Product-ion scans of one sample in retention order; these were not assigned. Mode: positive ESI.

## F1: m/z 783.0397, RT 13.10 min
781.1910 100
175.1317 100
214.1527 65
737.4951 59
177.1158 56
146.0889 56
409.2592 55
186.1212 54
117.0895 54
231.1936 50
780.5321 46
783.0342 44
173.1507 43
679.4518 43

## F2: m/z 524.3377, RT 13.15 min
133.0859 100
275.1698 91
170.0192 89
522.5972 85
522.5077 80
272.1768 79
115.1099 77
298.2737 71
136.1111 69
255.1242 67
225.1016 66
102.1210 64
522.4286 64
508.3065 63

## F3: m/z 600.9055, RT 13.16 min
157.1203 100
233.1759 46
543.3047 45
103.0398 34
223.0885 26
231.1016 26
99.0798 26
251.0355 25
310.2102 25
599.3517 24
459.0029 23
213.1433 23
519.0527 22
314.0261 22

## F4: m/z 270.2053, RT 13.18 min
225.1579 100
168.1013 40
207.1465 33
140.1038 18
167.1158 16
226.1604 16
226.1452 14
169.0841 8
98.0590 7
126.0863 7
208.1482 7
179.1111 6
224.1299 5
268.2293 4

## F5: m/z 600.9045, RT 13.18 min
157.1200 100
429.2907 64
582.3936 52
163.1508 43
599.3664 43
480.2364 40
522.6572 39
178.1232 38
579.4529 36
131.0069 34
158.1223 34
583.9024 34
115.0765 33
560.3936 33

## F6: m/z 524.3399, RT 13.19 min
173.0737 100
522.5934 98
483.3160 58
457.2350 57
381.0672 56
105.0696 54
326.3004 53
491.2659 53
208.0658 52
521.4867 51
229.0983 49
254.8177 48
482.0839 48
270.9878 46

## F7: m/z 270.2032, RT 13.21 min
225.1571 100
168.1014 44
140.1044 26
207.1459 21
226.1449 20
167.1175 18
98.0590 8
138.0903 6
224.1270 6
150.0841 4
126.0866 4
227.1532 3
208.1481 3
142.1089 2

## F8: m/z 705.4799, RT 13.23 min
409.2633 100
359.0279 88
587.4733 81
447.2914 77
133.0848 76
554.3486 62
621.4147 59
467.8017 58
399.2482 57
525.8499 56
117.0906 55
124.0787 55
355.0682 55
277.2152 55

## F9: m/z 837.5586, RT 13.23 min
175.1307 100
833.5641 84
133.0854 63
438.2886 61
737.5039 49
371.2347 48
627.4102 46
679.4685 44
795.5469 43
177.1074 42
563.3806 40
409.2738 40
621.4129 38
102.0654 36

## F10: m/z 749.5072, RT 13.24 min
633.4316 100
747.5358 53
634.4362 52
621.4105 39
131.0867 36
409.2625 33
124.0800 33
229.0462 31
447.2892 30
746.7404 29
339.1974 26
747.3547 26
438.2811 26
277.2131 25

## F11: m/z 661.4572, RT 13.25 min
447.2855 100
659.4642 91
438.2787 85
146.0919 59
438.7752 53
621.4224 52
175.1337 48
409.2643 44
505.3301 43
525.3511 43
408.2735 41
495.2605 41
526.8420 41
563.3734 40

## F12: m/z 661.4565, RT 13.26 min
447.2965 100
342.2091 77
563.3733 72
621.4157 67
495.2686 65
659.4749 58
496.3260 46
351.2231 46
175.1331 44
467.3023 43
216.9607 42
409.2583 40
552.3661 40
389.2580 39

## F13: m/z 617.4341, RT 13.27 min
615.5963 100
117.0895 48
263.2389 35
546.8666 30
389.2571 29
560.3609 28
476.0002 28
432.2134 27
559.5272 26
333.1978 25
584.3541 25
477.9738 24
147.1210 24
365.2993 24

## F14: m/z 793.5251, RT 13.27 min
791.5432 100
737.5086 67
133.0852 60
233.1714 46
447.2939 43
621.4109 42
505.3309 40
563.3751 39
564.3801 35
554.3661 34
438.7878 34
525.3524 33
409.2567 32
322.1958 31

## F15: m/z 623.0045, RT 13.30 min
540.0020 100
558.0164 31
477.9880 31
393.9735 30
455.9834 22
415.9681 21
289.9370 13
331.9570 13
413.9772 12
621.0859 11
621.4190 11
351.9649 10
475.9877 10
541.0039 9

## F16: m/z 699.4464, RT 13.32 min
696.7143 100
311.2946 73
696.4516 69
186.1216 68
175.1299 67
697.3546 62
696.9771 58
117.0878 45
277.2159 39
343.2169 39
215.1418 39
679.4725 36
496.3243 35
173.1134 35

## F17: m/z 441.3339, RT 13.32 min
401.2891 100
439.3230 78
401.3253 77
396.2991 55
312.1784 53
121.0970 49
179.1136 48
193.1587 47
125.1073 41
335.1064 41
396.2445 39
402.2896 38
283.1835 38
336.2614 37

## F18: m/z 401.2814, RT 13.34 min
359.2324 100
147.0209 52
97.0631 44
135.1181 44
195.0916 44
381.3015 41
398.3387 37
201.0580 35
399.2318 33
399.2722 33
257.1904 31
195.1590 31
382.0562 31
359.3101 30

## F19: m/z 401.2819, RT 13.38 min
399.2350 100
399.3135 62
133.0792 43
361.0212 36
140.1181 35
277.1598 35
357.2607 33
168.1087 32
337.9747 32

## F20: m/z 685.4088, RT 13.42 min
621.4232 100
505.3388 92
389.2430 76
563.3781 72
679.4607 72
553.3361 64
438.2832 59
525.8459 58
552.3376 58
447.2938 50
609.3847 47
680.4628 46
682.2795 46
468.3144 46

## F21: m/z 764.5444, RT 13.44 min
102.1258 100
101.0698 64
762.5089 13
621.4186 11
117.0896 11
762.2660 10
351.2179 9
563.3813 9
448.2923 9
763.0040 9
761.9979 8
707.4539 8
761.5131 8
737.5052 7

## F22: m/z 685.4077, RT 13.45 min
496.2677 100
497.2638 92
553.3431 81
552.3487 77
651.4191 67
409.2609 65
438.2986 62
467.3045 61
609.4039 58
555.3726 55
649.4274 51
251.1853 50
177.1104 47
389.2552 46

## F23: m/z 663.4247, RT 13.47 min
495.2646 100
551.3247 64
496.2666 36
552.3294 35
607.3895 33
439.2011 29
608.3916 15
383.1375 14
440.2132 11
553.3283 9
609.3857 8
497.2660 8
296.8720 6
496.3240 5

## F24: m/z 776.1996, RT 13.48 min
355.0682 100
356.0692 38
299.0594 37
371.0994 33
223.0611 29
285.0070 29
341.0166 27
359.0242 25
429.0857 22
281.0492 20
357.0642 18
225.0413 16
266.9980 14
360.0278 11

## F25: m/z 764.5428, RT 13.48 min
102.1256 100
101.0680 27
761.5021 12
760.9925 11
679.4647 10
762.5163 7
103.1282 7
763.0212 5
762.2675 5
133.0841 5
233.1690 5
762.0041 5
438.2900 5
761.7634 4

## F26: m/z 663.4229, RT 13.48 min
495.2651 100
551.3267 66
607.3926 40
552.3292 33
439.2022 32
496.2678 31
608.3962 21
383.1375 15
661.4395 9
660.4377 9
497.2719 8
133.0844 8
621.4251 8
554.3679 7

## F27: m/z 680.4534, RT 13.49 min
551.3290 100
495.2649 94
607.3907 66
663.4528 38
552.3329 31
439.2025 28
608.3936 27
496.2668 23
664.4595 19
124.0778 7
440.1982 6
553.3366 6
496.3262 5
497.2816 5

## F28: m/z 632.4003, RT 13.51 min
157.1214 100
630.4182 73
281.0479 69
316.9928 66
295.1861 54
630.4562 50
556.4023 49
573.0972 47
629.4670 46
294.2146 43
338.1038 42
613.1656 41
357.0215 39
438.2729 39

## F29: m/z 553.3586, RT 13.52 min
550.6215 100
223.0576 72
355.0702 65
551.6237 61
551.3679 53
327.1957 52
103.0403 37
253.0664 33
371.0945 32
551.0245 31
469.3464 29
285.2745 29
141.1235 28
191.0888 28

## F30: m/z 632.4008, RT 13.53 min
487.3325 100
629.4545 85
630.3234 81
371.1125 79
371.2411 73
429.2816 70
482.0586 67
567.0900 67
233.1592 64
329.1927 64
565.4253 62
356.0736 61
488.3177 59
215.1627 56

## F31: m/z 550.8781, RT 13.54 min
173.1495 100
355.0703 88
324.2044 60
127.0000 58
167.0641 56
301.1234 56
351.2028 54
369.2299 54
363.2839 49
505.3350 45
332.2893 44
299.0561 43
285.0057 42
548.1174 42

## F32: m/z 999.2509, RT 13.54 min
355.0679 100
371.0995 43
429.0831 38
359.0247 30
299.0590 24
357.0644 24
430.0887 21
356.0671 21
285.0065 13
372.1077 12
281.0498 12
446.1204 12
445.1151 11
341.0149 11

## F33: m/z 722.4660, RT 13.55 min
685.4346 100
495.2651 21
551.3232 17
720.4625 16
607.3912 14
621.4197 13
718.7238 13
651.4337 11
223.0599 9
331.2089 8
664.4664 8
686.3931 7
663.4658 7
496.2578 7

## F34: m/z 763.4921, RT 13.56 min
102.1277 100
101.0699 18
554.3683 18
761.5087 16
409.2692 15
612.4245 14
631.4170 14
301.0529 13
393.2050 12
467.3101 12
197.0767 11
103.1280 11
438.2962 10
525.3503 9

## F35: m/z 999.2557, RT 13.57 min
355.0671 100
371.0999 47
429.0903 37
356.0690 33
359.0268 29
299.0607 26
341.0165 25
357.0656 19
285.0012 15
430.0892 15
372.1031 13
445.1149 13
223.0611 13
360.0286 12

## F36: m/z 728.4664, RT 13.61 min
685.4354 100
686.4332 56
725.8388 21
687.4541 18
389.2479 17
726.3580 16
117.0880 15
357.8964 14
197.0800 13
621.4309 12
726.4833 10
726.5293 10
512.3073 9
725.3766 9

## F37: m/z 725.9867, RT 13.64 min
685.4321 100
686.4407 66
117.0898 22
215.1374 22
291.2186 17
438.8014 16
679.4602 15
390.2544 15
723.3790 15
177.1106 14
175.1291 14
621.4290 13
359.9807 13
506.3342 12

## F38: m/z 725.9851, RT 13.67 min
685.4322 100
686.4321 36
117.0893 28
175.1335 28
186.1204 26
563.3706 21
447.2862 20
467.3163 18
496.3296 17
351.2182 16
409.2573 15
287.1830 13
687.4395 13
234.1784 12

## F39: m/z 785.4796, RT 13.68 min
783.7755 100
641.9561 77
783.5431 75
493.6669 53
782.5474 51
783.1907 42
175.1347 38
783.0268 36
783.3304 34
737.4999 33
152.1102 33
782.0654 32
782.6173 30
584.4005 30

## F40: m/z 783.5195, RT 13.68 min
781.5233 100
117.0910 59
203.1236 52
229.1351 49
313.1914 48
438.7986 43
767.5151 42
780.5231 39
233.1750 38
484.3810 37
389.2463 37
177.1116 34
410.2668 34
273.6961 34

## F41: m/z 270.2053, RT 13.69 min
225.1575 100
168.0993 47
207.1460 29
226.1465 28
167.1175 17
140.1021 13
98.0555 11
126.0913 7
227.1462 7
169.0907 7
112.0748 6
141.1099 5
224.1299 4
99.0635 3

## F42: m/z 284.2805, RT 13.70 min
225.1559 100
140.1098 20
282.2146 19
135.1121 16
153.0987 15
144.1407 15
227.1246 15
130.1198 15
145.1423 15
194.1153 15
151.0939 12
238.1431 11
126.0852 10
125.0899 10

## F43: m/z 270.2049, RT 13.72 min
225.1581 100
168.0998 53
140.1049 28
226.1449 25
207.1475 19
167.1142 17
98.0578 13
169.1033 10
169.0794 6
126.0919 6
224.1246 6
208.1540 5
227.1519 5
112.0738 5

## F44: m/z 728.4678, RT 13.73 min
685.4368 100
725.3807 46
686.4563 45
687.4379 41
726.5092 40
726.1545 39
686.4307 37
175.1326 28
505.3426 27
157.1003 25
385.2506 25
146.0910 25
621.4259 23
292.2219 21

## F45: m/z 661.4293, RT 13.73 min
157.1186 100
337.2370 89
489.3439 87
177.0861 68
425.3272 68
389.2537 67
368.2379 66
496.8314 66
467.3113 63
659.7706 62
109.1050 59
640.4215 59
641.6857 59
495.2719 57

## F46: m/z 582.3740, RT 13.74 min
141.1317 100
221.1080 100
547.4661 87
231.1130 78
427.2802 69
255.1550 67
181.0466 66
423.2208 64
439.3709 62
312.2748 59
324.3030 58
580.2815 58

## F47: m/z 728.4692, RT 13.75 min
685.4342 100
725.8260 62
686.4417 57
175.1319 50
117.0885 33
725.3906 32
186.1265 30
726.4975 27
400.2598 23
146.0936 21
554.3717 20
525.3431 19
351.7269 19
447.2856 19

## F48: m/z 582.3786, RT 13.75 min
369.2563 100
117.0893 66
209.1037 61
563.3878 55
186.1030 45
301.1453 42
240.1530 41
464.8855 41
580.8730 41
295.2892 39
297.1281 39
326.0402 39
192.1464 39
264.1888 39

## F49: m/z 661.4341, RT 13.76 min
265.1762 100
223.1253 98
193.1160 86
177.0869 86
295.1851 78
337.2372 63
338.2424 61
658.4614 60
157.1254 55
495.2639 52
621.4288 48
659.4973 47
409.9374 40
311.2174 39

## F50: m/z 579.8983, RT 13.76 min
173.1503 100
115.1107 48
290.2462 44
537.0190 32
148.0861 30
173.0759 29
389.2609 29
577.3359 29
137.1255 27
117.0935 27
119.0396 25
315.2433 24
577.4186 24
231.2157 22

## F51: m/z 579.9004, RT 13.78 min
577.2571 100
429.2852 85
577.3380 84
371.2620 79
173.1573 74
577.4736 72
485.3328 70
233.1798 61
314.2507 60
277.2190 58
226.0051 56
119.1049 54
115.1120 53
387.2778 53

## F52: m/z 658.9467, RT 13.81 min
383.2763 100
620.4978 98
265.1791 98
177.0855 85
295.1884 80
337.2403 64
157.1242 63
619.4818 63
455.3419 54
367.2368 45
331.2555 40
338.2364 36
621.4994 35
321.2394 34

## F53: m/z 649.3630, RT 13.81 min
613.4155 100
647.4400 35
614.4118 34
646.4695 24
281.2415 16
563.3719 16
299.2565 15
389.2468 14
583.3840 14
185.0413 12
121.0631 12
439.2962 12
554.3727 12
168.0988 12

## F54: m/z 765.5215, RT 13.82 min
763.5297 100
102.1242 33
467.8251 21
409.2784 18
695.9436 17
729.4905 16
729.0255 16
761.9919 14
761.5160 14
505.3433 13
737.4883 13
680.4704 13
545.3656 13
199.0826 12

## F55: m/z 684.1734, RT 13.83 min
359.0270 100
355.0702 78
429.0825 58
341.0173 54
225.0411 46
207.0316 41
239.0902 34
321.2388 26
299.0561 23
360.0218 23
361.0159 22
430.0914 21
221.0774 20
281.0528 19

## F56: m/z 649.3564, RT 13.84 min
613.4090 100
614.4185 15
647.4189 13
467.8194 12
109.0272 11
390.4496 11
554.3741 10
185.0347 9
505.3456 9
588.5499 9
615.4082 9
623.4522 9
446.2802 9
389.2510 9

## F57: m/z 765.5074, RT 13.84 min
763.5226 100
762.2837 42
224.1351 24
741.1991 23
545.3576 22
525.3506 22
309.2754 21
369.2725 19
584.3753 19
409.2639 18
567.4734 18
260.1029 18
729.2560 18
649.5046 18

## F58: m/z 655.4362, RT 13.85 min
619.4922 100
653.4627 74
321.2379 24
549.3706 17
652.3777 16
652.6902 15
620.4813 14
621.5034 12
551.3933 10
615.4108 10
652.9391 9
550.3846 8
616.4084 7
653.1924 6

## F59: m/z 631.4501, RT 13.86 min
177.0853 100
193.1177 40
295.1860 36
265.1742 27
337.2322 26
455.3349 18
223.1285 9
383.2728 8
207.1002 8
178.0872 7
456.3343 6
338.2296 5
497.3742 4
296.1887 4

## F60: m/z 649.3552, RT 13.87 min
613.4063 100
614.4138 39
647.4276 26
263.2335 20
647.4744 20
277.2157 19
646.4751 15
339.2328 15
497.3245 14
351.2207 14
506.3686 14
549.3776 13
645.4344 12
198.1520 12

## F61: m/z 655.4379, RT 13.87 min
619.4872 100
653.4546 89
620.4935 47
321.2341 26
549.3654 15
322.2405 15
652.7001 12
621.5012 11
582.9011 9
552.4186 8
653.2585 8
310.1647 8
623.4671 8
136.1251 7

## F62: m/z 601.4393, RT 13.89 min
177.0863 100
193.1169 77
337.2323 45
455.3326 37
295.1843 30
338.2334 11
178.0850 11
223.1281 11
194.1215 8
456.3306 8
497.3862 7
367.2445 7
311.2209 6
207.1012 5

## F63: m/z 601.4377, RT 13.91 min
177.0866 100
193.1178 73
337.2355 43
455.3336 35
295.1858 26
223.1296 13
178.0896 13
338.2371 11
194.1206 10
456.3357 8
207.0956 6
497.3794 5
179.1021 5
265.1769 4

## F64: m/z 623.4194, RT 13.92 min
540.0015 100
558.0135 80
549.3713 70
476.0146 61
455.9850 58
550.3737 58
621.4305 58
394.9550 53
620.3597 46
331.9469 44
351.9555 40
393.9763 37
167.9995 35
413.9815 33

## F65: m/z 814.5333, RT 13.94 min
173.1494 100
812.5459 38
812.0808 35
496.3225 35
185.1332 33
811.4965 32
150.1031 32
795.5551 32
371.2444 31
812.2960 30
177.1081 29
811.6047 27
244.1597 25
233.1739 24

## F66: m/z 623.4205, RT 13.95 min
540.0078 100
455.9893 30
621.4378 29
102.1275 28
558.0248 28
549.3642 26
620.4111 25
313.1921 24
267.9373 22
475.9879 22
477.9916 22
577.1044 19
289.9479 19
557.9949 17

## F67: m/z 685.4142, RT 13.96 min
516.8436 100
132.9903 87
102.1282 84
505.3383 83
583.4064 77
285.0251 70
371.2449 65
651.4305 62
389.2407 62
525.8740 61
190.0384 60
683.5352 60
225.0422 58
682.4553 58

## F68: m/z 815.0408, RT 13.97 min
173.1485 100
117.0879 82
496.3222 63
812.8063 56
812.0555 51
115.1095 49
203.1228 46
563.3749 46
175.1277 41
525.8354 41
812.5530 40
812.8844 39
525.3481 37
795.5341 37

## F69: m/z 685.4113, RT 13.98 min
409.2825 100
467.3042 93
186.1184 83
682.7103 81
313.2009 78
621.3920 73
157.1028 69
671.6900 64
426.2647 64
352.2310 61
683.0976 61
613.4550 60
653.4397 60
673.4600 60

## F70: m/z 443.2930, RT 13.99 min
227.1144 100
179.1126 97
427.3051 95
399.2332 92
401.0363 88
242.1415 85
151.1371 80
132.9760 79
364.1713 71
418.2581 70
189.0159 69
187.2100 62
229.1927 61
419.2550 61

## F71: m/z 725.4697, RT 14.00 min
685.4377 100
686.4382 47
273.1860 30
563.3488 22
186.1228 22
707.2200 19
467.3161 17
525.3585 17
487.3198 16
339.2528 16
703.4409 16
342.2007 15
707.9861 15
183.1074 13

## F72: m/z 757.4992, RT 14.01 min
740.7465 100
186.1226 74
740.5067 59
755.1833 58
118.0757 56
495.8226 53
380.7722 52
117.0920 49
233.1747 49
161.1252 47
740.2783 46
755.5508 45
121.1017 44
730.2260 44

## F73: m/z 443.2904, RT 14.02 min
399.2470 100
309.3363 96
401.0946 75
418.2685 75
145.0187 72
125.0069 67
269.1544 64
215.1188 63
441.3129 63
183.1104 60
245.2256 60
207.1375 58

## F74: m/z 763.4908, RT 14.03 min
761.5233 100
101.0718 95
761.7619 77
751.9933 39
761.5845 38
467.3144 38
751.5040 36
761.2737 35
737.8057 33
495.3250 31
583.3876 31
670.9680 31
759.3160 31
338.8824 29

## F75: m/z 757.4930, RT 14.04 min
740.7402 100
755.5007 58
755.1808 52
740.2455 47
754.8515 37
691.5096 34
129.0910 33
713.4854 31
753.5192 28
739.9933 27
293.1958 27
649.0874 26
658.1112 26
692.5323 25

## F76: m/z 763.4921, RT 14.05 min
761.5358 100
761.2531 83
761.7563 73
759.5336 73
729.7331 61
761.4889 57
135.0075 47
173.0993 45
760.0645 44
695.9941 40
746.7460 39
679.1245 37
409.2634 36
678.6412 35

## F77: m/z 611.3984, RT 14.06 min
609.4165 100
609.1563 72
151.0994 60
609.8076 59
309.1314 55
375.2044 54
574.0358 51
609.4984 50
380.2427 49
609.7475 47
579.8788 46
115.1131 45
419.0058 43
486.3743 43

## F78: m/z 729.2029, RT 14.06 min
725.8350 100
685.4314 89
726.1652 78
726.5059 67
686.4354 61
687.4388 45
725.4921 38
467.3071 28
727.4861 23
727.3975 22
409.2564 22
247.8344 18
438.2854 18
201.1368 16

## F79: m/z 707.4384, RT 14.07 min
705.4666 100
621.4114 61
705.8080 56
227.1916 55
505.3507 44
173.0986 41
705.3398 41
448.2897 39
688.6981 39
525.8681 39
389.2387 38
409.2657 38
704.2865 37
391.1367 36

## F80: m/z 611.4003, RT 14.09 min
608.7548 100
609.3555 77
609.5360 68
277.2064 64
596.3560 64
463.3503 63
609.7398 60
304.0318 52
608.3007 52
586.3452 49
223.0921 49
311.1679 48
513.3073 46
609.3940 46

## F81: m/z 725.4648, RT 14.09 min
685.4361 100
686.4436 72
706.9618 50
707.7270 33
707.2174 30
707.4665 24
186.1243 17
554.3677 17
389.2640 15
409.2665 15
641.9221 15
691.4774 15
583.3856 14
723.4020 13

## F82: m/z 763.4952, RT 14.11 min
173.0898 100
761.7624 74
272.0996 67
257.0713 50
377.2811 45
761.5826 43
729.2410 42
340.1603 36
309.2162 36
454.9859 32
761.5295 31
461.2642 29
102.1272 29
438.2804 28

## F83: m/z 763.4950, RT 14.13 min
173.0905 100
226.9541 86
101.0696 82
761.5044 59
340.1594 58
761.2692 58
257.0726 54
272.0998 49
352.8961 46
341.1690 42
761.7679 42

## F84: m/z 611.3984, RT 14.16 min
609.1572 100
226.9441 50
173.1532 48
609.6335 32
608.9089 30
482.4113 29
217.1006 29
216.9188 28
102.1265 27
609.5010 23
545.3384 23
608.4017 22
387.2442 21
109.1012 21

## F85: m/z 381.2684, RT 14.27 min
336.2285 100
291.1689 90
234.1112 49
279.1702 19
126.0898 19
337.2305 18
112.0736 16
206.1167 16
180.0993 15
225.1571 15
236.1266 13
292.1743 13
263.1392 9
320.1909 9

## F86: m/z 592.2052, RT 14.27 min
551.2042 100
569.2167 47
553.2028 35
523.2091 33
533.1917 30
552.2106 25
571.2139 17
570.2186 16
587.2280 15
525.2097 13
535.1868 10
441.1687 10
588.2278 10
505.1917 9

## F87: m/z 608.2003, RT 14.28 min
567.2014 100
585.2112 58
569.2015 43
549.1895 34
568.2116 30
384.1118 24
587.2065 24
586.2186 22
603.2253 20
551.1922 18
539.2112 17
521.2070 13
493.1770 10
386.1130 10

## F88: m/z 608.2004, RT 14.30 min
567.2001 100
585.2097 72
568.2046 42
603.2153 38
549.1891 33
569.1976 30
586.2126 24
384.1114 24
587.2164 23
539.2106 22
356.1166 19
551.1926 18
521.1916 18
494.1466 18

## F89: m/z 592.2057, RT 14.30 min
551.2061 100
569.2120 50
523.2128 35
552.2075 30
553.2075 30
533.1978 29
587.2309 19
570.2192 18
525.2115 17
571.2230 13
554.2108 12
524.2223 12
534.1983 11
505.2119 9

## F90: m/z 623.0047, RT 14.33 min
540.0057 100
558.0112 42
393.9666 33
477.9884 29
455.9867 26
475.9926 24
415.9696 18
353.9531 13
541.0062 13
289.9363 9
413.9765 9
457.9924 9
351.9592 8
331.9538 8

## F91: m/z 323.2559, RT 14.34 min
300.7403 100
301.2452 38
301.7428 15
279.2173 15
321.1571 14
269.2154 14
295.1687 13
241.8310 12
221.0372 10
263.2004 10
277.0962 10
169.0670 9
238.9971 9
292.2421 9

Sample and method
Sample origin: Pseudoalteromonas sp.
Mass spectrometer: maXis
Medium: M1 agar
Treatment: monoculture (no partner)
Strain: CO325X
Extract: ethyl acetate
Dataset: Pseudoalteromonas sp. genome mining.
MassIVE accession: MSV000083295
